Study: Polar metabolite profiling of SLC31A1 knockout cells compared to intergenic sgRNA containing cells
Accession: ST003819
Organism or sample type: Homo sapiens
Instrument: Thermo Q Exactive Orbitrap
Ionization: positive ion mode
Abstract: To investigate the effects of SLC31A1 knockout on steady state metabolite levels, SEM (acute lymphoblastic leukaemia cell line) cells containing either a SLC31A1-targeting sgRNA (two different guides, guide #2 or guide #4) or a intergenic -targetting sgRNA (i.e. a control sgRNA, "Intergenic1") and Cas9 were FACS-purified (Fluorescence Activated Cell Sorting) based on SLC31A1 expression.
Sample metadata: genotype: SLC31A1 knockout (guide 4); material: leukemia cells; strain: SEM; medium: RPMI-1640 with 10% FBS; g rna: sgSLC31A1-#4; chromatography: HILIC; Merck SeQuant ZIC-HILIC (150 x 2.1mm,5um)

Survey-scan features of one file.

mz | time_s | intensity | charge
118.086 | 454 | 1.7e7 | -
203.103 | 454 | 1.0e7 | -
191.102 | 454 | 7.9e6 | -
141.066 | 454 | 7.7e6 | -
167.081 | 454 | 6.9e6 | -
192.087 | 454 | 6.0e6 | 1
231.097 | 454 | 4.6e6 | -
215.102 | 454 | 4.3e6 | -
159.076 | 454 | 3.7e6 | -
173.092 | 454 | 3.7e6 | -
161.092 | 454 | 3.1e6 | -
137.071 | 454 | 2.8e6 | -
230.077 | 456 | 5.6e6 | 1
186.087 | 456 | 2.6e6 | -
182.081 | 458 | 1.1e7 | 1
145.100 | 458 | 7.7e6 | -
136.076 | 458 | 5.0e6 | 1
104.071 | 458 | 3.7e6 | 1
187.071 | 459 | 4.0e7 | 1
192.108 | 459 | 2.1e7 | -
169.061 | 459 | 1.1e7 | 1
174.085 | 459 | 6.3e6 | -
290.087 | 459 | 5.8e6 | 1
273.108 | 459 | 3.6e6 | 1
165.055 | 459 | 3.6e6 | 1
130.068 | 459 | 3.1e6 | -
206.102 | 463 | 6.9e6 | 1
189.087 | 466 | 1.7e8 | 1
171.076 | 466 | 4.3e7 | 1
153.066 | 466 | 1.8e7 | 1
217.082 | 467 | 5.1e7 | 1
257.077 | 467 | 3.8e6 | 1
252.108 | 469 | 1.5e7 | 1
233.113 | 469 | 4.6e6 | 1
199.071 | 469 | 3.3e6 | 1
227.103 | 471 | 3.3e6 | 1
276.071 | 472 | 2.7e6 | 1
225.087 | 472 | 2.7e6 | 1
162.112 | 473 | 3.2e7 | 1
292.102 | 473 | 7.2e6 | 1
294.082 | 473 | 5.9e6 | 1
230.027 | 473 | 2.5e6 | -
102.055 | 474 | 1.1e7 | -
146.118 | 475 | 8.5e6 | 1
278.087 | 475 | 6.8e6 | 1
202.071 | 475 | 5.3e6 | -
246.108 | 475 | 4.6e6 | 1
274.103 | 478 | 3.4e7 | 1
234.097 | 478 | 2.0e7 | 1
230.113 | 478 | 8.0e6 | 1
194.066 | 478 | 4.3e6 | 1
89.034 | 478 | 2.6e6 | -
201.087 | 479 | 2.4e7 | 1
130.050 | 479 | 6.4e6 | -
183.076 | 479 | 2.5e6 | -
204.087 | 480 | 2.7e7 | 1
226.071 | 480 | 4.0e6 | -
170.045 | 480 | 2.5e6 | 1
245.113 | 480 | 2.4e6 | -
236.076 | 481 | 7.9e6 | 1
229.082 | 482 | 1.8e7 | 1
212.056 | 482 | 2.9e6 | -
243.097 | 485 | 2.7e7 | 1
175.108 | 485 | 4.2e6 | 1
160.060 | 486 | 3.5e6 | 1
316.102 | 487 | 1.5e7 | 1
249.108 | 488 | 6.5e6 | 1
256.045 | 488 | 3.2e6 | 1
246.058 | 488 | 2.7e6 | -
261.108 | 489 | 9.5e6 | 1
224.076 | 489 | 9.4e6 | 1
104.071 | 489 | 5.8e6 | -
257.065 | 489 | 2.5e6 | -
166.053 | 494 | 2.9e7 | -
139.050 | 494 | 5.7e6 | -
149.027 | 494 | 3.7e6 | -
225.048 | 496 | 8.5e6 | 1
158.092 | 496 | 3.3e6 | -
172.067 | 496 | 2.7e6 | -
199.071 | 497 | 4.2e6 | -
291.118 | 497 | 2.4e6 | -
123.055 | 498 | 4.8e6 | 1
204.064 | 498 | 2.9e6 | -
203.066 | 500 | 4.2e8 | 1
185.056 | 500 | 2.3e8 | 1
167.045 | 500 | 1.2e8 | 1
137.035 | 500 | 9.4e7 | 1
155.045 | 500 | 2.5e7 | 1
121.040 | 500 | 1.2e7 | 1
139.050 | 500 | 8.7e6 | 1
149.035 | 500 | 3.8e6 | 1
109.040 | 500 | 2.9e6 | -
144.066 | 501 | 7.1e6 | -
214.071 | 502 | 5.0e7 | 1
187.071 | 502 | 6.9e6 | 1
286.092 | 502 | 5.9e6 | 1
196.060 | 503 | 2.5e6 | -
162.076 | 504 | 2.8e7 | 1
160.060 | 505 | 1.5e7 | 1
247.057 | 505 | 8.7e6 | 1
171.113 | 505 | 7.2e6 | -
142.050 | 505 | 5.9e6 | 1
178.071 | 506 | 1.7e7 | 1
346.113 | 506 | 3.4e6 | 1
258.097 | 506 | 2.6e6 | 1
236.076 | 508 | 4.2e7 | 1
392.118 | 508 | 1.4e7 | 1
293.098 | 508 | 1.3e7 | 1
314.053 | 508 | 3.4e6 | -
217.082 | 509 | 5.5e7 | 1
244.081 | 509 | 1.1e7 | 1
232.081 | 509 | 7.3e6 | 1
143.045 | 509 | 6.6e6 | 1
262.092 | 509 | 5.8e6 | 1
298.093 | 509 | 5.4e6 | 1
174.076 | 509 | 4.4e6 | -
266.087 | 509 | 3.6e6 | 1
323.012 | 509 | 3.5e6 | 1
320.097 | 510 | 1.6e7 | 1
257.113 | 510 | 2.6e6 | -
132.066 | 511 | 2.2e7 | -
104.071 | 511 | 6.5e6 | 1
150.076 | 512 | 4.5e6 | -
216.087 | 512 | 4.0e6 | 1
259.092 | 516 | 2.9e6 | 1
219.097 | 517 | 1.7e8 | 1
212.095 | 517 | 1.0e8 | -
276.107 | 517 | 4.6e6 | 1
201.087 | 518 | 1.5e7 | 1
264.108 | 518 | 8.2e6 | 1
206.102 | 518 | 5.9e6 | 1
183.076 | 518 | 5.5e6 | 1
257.065 | 518 | 4.5e6 | 1
153.066 | 518 | 4.0e6 | -
223.092 | 518 | 3.8e6 | 1
212.055 | 519 | 2.9e7 | 1
277.103 | 519 | 3.7e6 | 1
191.066 | 519 | 2.6e6 | -
192.087 | 520 | 8.7e6 | 1
213.098 | 520 | 7.4e6 | 1
156.029 | 520 | 5.1e6 | -
280.102 | 520 | 3.1e6 | 1
248.076 | 520 | 3.1e6 | -
203.055 | 521 | 5.1e6 | 1
214.091 | 521 | 4.8e6 | 1
239.139 | 521 | 2.8e6 | 1
334.113 | 521 | 2.4e6 | -
238.092 | 522 | 3.1e7 | 1
190.071 | 522 | 2.8e7 | 1
220.081 | 522 | 1.8e7 | 1
274.092 | 522 | 6.4e6 | 1
172.060 | 522 | 6.0e6 | 1
304.102 | 522 | 4.7e6 | -
130.050 | 522 | 4.6e6 | -
294.118 | 522 | 4.0e6 | -
208.082 | 524 | 3.8e7 | 1
272.076 | 524 | 7.0e6 | 1
230.066 | 524 | 4.1e6 | 1
186.040 | 524 | 4.1e6 | 1
322.113 | 524 | 3.4e6 | -
206.066 | 524 | 3.3e6 | -
256.081 | 525 | 1.3e7 | 1
140.034 | 525 | 2.4e6 | -
118.079 | 527 | 5.2e6 | -
170.045 | 528 | 2.6e7 | 1
288.107 | 528 | 2.8e6 | 1
218.113 | 529 | 3.0e6 | -
120.066 | 531 | 1.9e7 | 1
156.077 | 532 | 2.0e7 | 1
125.076 | 532 | 1.0e7 | -
269.113 | 532 | 2.7e6 | 1
132.077 | 533 | 8.3e7 | 1
165.088 | 533 | 4.2e7 | -
118.079 | 533 | 8.8e6 | -
86.060 | 533 | 4.2e6 | -
441.162 | 534 | 1.7e7 | 1
258.110 | 535 | 3.9e8 | 1
390.059 | 535 | 3.5e6 | 1
184.073 | 535 | 3.2e6 | -
159.076 | 535 | 2.5e6 | -
198.040 | 537 | 3.1e6 | 1
132.066 | 539 | 1.8e8 | 1
233.077 | 539 | 9.5e6 | 1
86.060 | 539 | 6.8e6 | 1
215.066 | 539 | 3.2e6 | -
90.055 | 540 | 2.3e7 | 1
114.055 | 540 | 2.5e6 | -
129.066 | 541 | 5.7e6 | 1
333.086 | 542 | 3.8e7 | 1
222.097 | 542 | 2.2e7 | 1
336.089 | 542 | 4.2e6 | 1
94.062 | 543 | 8.6e6 | -
200.055 | 543 | 6.9e6 | 1
160.060 | 543 | 3.9e6 | 1
242.066 | 543 | 3.9e6 | 1
250.092 | 544 | 1.2e7 | 1
282.118 | 544 | 1.0e7 | 1
268.102 | 545 | 1.5e7 | 1
247.092 | 545 | 1.5e7 | 1
259.092 | 545 | 2.4e6 | 1
